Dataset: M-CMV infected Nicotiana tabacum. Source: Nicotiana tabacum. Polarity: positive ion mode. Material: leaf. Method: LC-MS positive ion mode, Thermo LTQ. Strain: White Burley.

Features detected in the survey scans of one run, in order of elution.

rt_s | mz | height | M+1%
232 | 377.1 | 9.7e4 | -
232 | 378.1 | 9.2e4 | 37
232 | 254.1 | 2.0e5 | 16
234 | 473.9 | 1.4e5 | 19
234 | 457.1 | 1.1e5 | 36
235 | 217.1 | 9.2e4 | -
235 | 194.1 | 3.0e5 | -
235 | 171.2 | 8.5e4 | -
236 | 228.0 | 2.6e5 | 17
236 | 233.2 | 1.3e5 | -
238 | 95.6 | 4.2e5 | -
238 | 206.0 | 8.9e5 | 12
238 | 211.2 | 2.7e5 | 15
238 | 189.1 | 9.9e4 | -
239 | 196.0 | 1.7e5 | -
240 | 319.1 | 4.1e5 | -
240 | 301.3 | 3.2e5 | -
240 | 324.3 | 2.5e5 | -
240 | 302.3 | 1.5e5 | -
240 | 625.2 | 1.3e5 | -
240 | 325.3 | 1.2e5 | 32
240 | 318.2 | 1.1e5 | -
240 | 626.2 | 1.1e5 | 55
240 | 300.2 | 9.2e4 | -
240 | 604.0 | 8.8e4 | -
240 | 320.1 | 2.0e5 | 35
240 | 195.1 | 1.5e5 | -
241 | 221.9 | 3.1e5 | 17
241 | 190.1 | 2.3e5 | 15
241 | 227.1 | 1.5e5 | -
241 | 172.2 | 1.1e5 | -
241 | 173.1 | 8.0e4 | -
242 | 282.1 | 7.6e4 | 26
243 | 105.8 | 1.1e5 | -
243 | 95.7 | 5.1e5 | -
244 | 823.2 | 4.1e5 | 40
244 | 845.5 | 1.3e5 | 43
246 | 190.1 | 7.9e4 | -
247 | 181.1 | 5.0e5 | -
247 | 838.1 | 1.6e5 | 41
247 | 821.2 | 1.6e5 | 51
247 | 244.1 | 1.4e5 | 17
247 | 843.5 | 8.9e4 | 42
248 | 96.0 | 8.8e5 | -
248 | 191.1 | 8.4e4 | -
250 | 209.1 | 3.5e5 | 19
250 | 549.2 | 2.7e5 | 20
250 | 520.1 | 8.1e4 | 35
251 | 548.2 | 4.5e5 | -
251 | 95.6 | 3.3e5 | -
251 | 553.4 | 1.1e5 | 52
251 | 294.1 | 1.6e5 | 26
251 | 348.2 | 1.3e5 | 15
252 | 278.3 | 7.3e6 | 24
252 | 591.2 | 1.1e5 | -
253 | 342.2 | 2.1e5 | 24
253 | 407.3 | 9.7e4 | 25
254 | 212.0 | 1.7e6 | 26
254 | 211.2 | 2.4e5 | -
254 | 195.1 | 2.1e5 | -
255 | 309.1 | 9.2e4 | 18
256 | 549.2 | 1.4e5 | 43
257 | 450.3 | 1.5e6 | 24
257 | 455.4 | 9.8e5 | 22
257 | 954.5 | 8.2e4 | 74
258 | 268.1 | 7.9e4 | -
259 | 318.2 | 9.6e4 | 22
260 | 246.3 | 4.0e5 | 19
261 | 359.3 | 1.3e5 | 34
261 | 488.1 | 1.2e5 | 24
261 | 290.4 | 2.1e5 | 26
261 | 190.0 | 1.8e5 | 15
262 | 357.4 | 7.9e4 | 28
262 | 372.1 | 1.1e5 | 24
263 | 220.1 | 9.6e4 | 21
264 | 93.0 | 1.3e5 | -
267 | 95.4 | 2.2e5 | -
267 | 97.8 | 1.3e5 | -
267 | 807.4 | 1.7e6 | 42
267 | 829.5 | 4.9e5 | 46
269 | 954.5 | 1.1e5 | 73
270 | 96.1 | 1.0e6 | -
271 | 291.1 | 1.1e5 | 27
271 | 305.2 | 8.0e4 | 25
273 | 403.4 | 1.1e5 | 34
273 | 96.7 | 3.5e6 | -
273 | 374.1 | 1.7e5 | 15
273 | 420.2 | 9.3e4 | 34
274 | 470.3 | 3.4e6 | 24
274 | 475.3 | 9.9e5 | 25
274 | 453.4 | 1.5e5 | 35
275 | 394.3 | 6.5e5 | 22
275 | 926.8 | 2.3e5 | -
275 | 399.3 | 2.2e5 | 24
276 | 288.1 | 1.9e5 | 23
276 | 293.3 | 1.3e5 | 21
276 | 805.4 | 1.4e5 | 50
277 | 227.0 | 2.8e6 | 14
277 | 231.1 | 4.4e5 | -
277 | 210.2 | 3.5e5 | 12
277 | 232.1 | 1.4e5 | 17
277 | 432.2 | 9.3e4 | -
278 | 226.1 | 8.7e6 | -
278 | 433.6 | 1.1e6 | 29
278 | 209.2 | 1.1e6 | -
278 | 208.2 | 3.0e5 | -
278 | 439.0 | 1.3e5 | 46
278 | 224.4 | 8.3e4 | -
278 | 432.7 | 1.4e5 | -
278 | 490.2 | 1.3e6 | 27
279 | 95.8 | 5.7e5 | -
279 | 495.3 | 2.0e5 | 35
279 | 390.2 | 9.2e4 | -
279 | 389.2 | 7.6e4 | -
280 | 502.1 | 2.9e5 | 32
280 | 507.5 | 1.2e5 | 38
280 | 256.0 | 1.0e5 | 26
281 | 331.1 | 5.4e5 | -
281 | 332.0 | 3.5e5 | 30
281 | 314.2 | 2.2e5 | -
281 | 330.4 | 2.1e5 | -
281 | 336.3 | 1.3e5 | -
281 | 315.3 | 1.2e5 | 33
281 | 426.2 | 1.1e5 | 35
281 | 268.3 | 1.1e5 | -
282 | 436.2 | 1.2e5 | 24
283 | 235.2 | 9.5e4 | -
283 | 525.5 | 7.6e4 | 30
284 | 223.1 | 9.0e4 | -
284 | 234.1 | 1.0e5 | -
285 | 502.1 | 5.4e5 | 26
285 | 507.5 | 3.3e5 | 24
286 | 215.9 | 1.1e6 | 15
286 | 805.4 | 5.3e5 | 42
286 | 199.1 | 4.6e5 | 16
286 | 221.2 | 2.0e5 | 13
286 | 827.5 | 1.3e5 | 45
288 | 96.0 | 8.5e5 | -
288 | 422.2 | 9.2e4 | 30
289 | 274.3 | 1.1e6 | 20
289 | 319.5 | 1.2e5 | 25
289 | 362.5 | 1.2e5 | -
290 | 346.1 | 3.7e6 | 19
290 | 351.3 | 8.6e5 | 21
290 | 679.1 | 5.0e5 | -
290 | 673.6 | 3.5e5 | -
290 | 318.4 | 2.0e5 | -
290 | 213.0 | 1.4e5 | -
290 | 675.0 | 1.2e5 | -
290 | 311.2 | 1.0e5 | 20
290 | 293.2 | 8.3e4 | 19
290 | 158.2 | 2.0e5 | -
290 | 310.2 | 7.7e4 | -
291 | 244.2 | 3.9e5 | -
291 | 245.2 | 1.2e5 | 14
291 | 266.2 | 1.2e5 | 27
291 | 240.2 | 9.1e4 | 25
291 | 230.3 | 2.3e5 | 22
293 | 186.2 | 5.6e5 | 18
293 | 288.5 | 4.9e5 | 18
293 | 450.2 | 2.3e5 | 33
293 | 790.5 | 1.2e5 | -
293 | 455.5 | 1.0e5 | 26
293 | 228.2 | 2.1e5 | 19
293 | 282.3 | 1.1e5 | 21
295 | 377.4 | 1.2e5 | 28
295 | 244.4 | 1.2e5 | -
295 | 345.4 | 1.0e5 | -
295 | 287.2 | 9.8e4 | -
295 | 372.2 | 8.2e4 | -
296 | 288.4 | 1.1e6 | 23
296 | 95.5 | 2.5e5 | -
296 | 340.1 | 1.5e5 | 14
296 | 388.0 | 8.3e5 | 21
296 | 393.4 | 7.6e5 | 28
296 | 356.1 | 2.6e5 | -
296 | 303.3 | 2.6e5 | -
296 | 762.7 | 1.3e5 | 40
296 | 304.2 | 1.3e5 | -
296 | 197.1 | 8.8e4 | -
297 | 291.3 | 3.0e5 | 22
297 | 348.2 | 1.3e6 | 19
297 | 353.4 | 4.6e5 | 29
297 | 404.1 | 4.1e5 | 25
297 | 683.1 | 1.2e5 | 33
298 | 225.2 | 1.2e5 | -
298 | 371.3 | 1.1e5 | -
298 | 763.4 | 1.0e5 | -
298 | 734.3 | 9.1e4 | 43
299 | 158.1 | 1.7e5 | -
299 | 302.4 | 2.7e5 | -
299 | 346.5 | 1.8e5 | -
300 | 502.2 | 2.4e5 | 25
300 | 507.5 | 1.4e5 | 26
300 | 183.1 | 8.8e4 | -
302 | 316.5 | 5.0e5 | 23
302 | 356.1 | 5.4e5 | 23
302 | 361.4 | 3.0e5 | 26
303 | 311.2 | 1.9e5 | -
303 | 355.6 | 1.3e5 | -
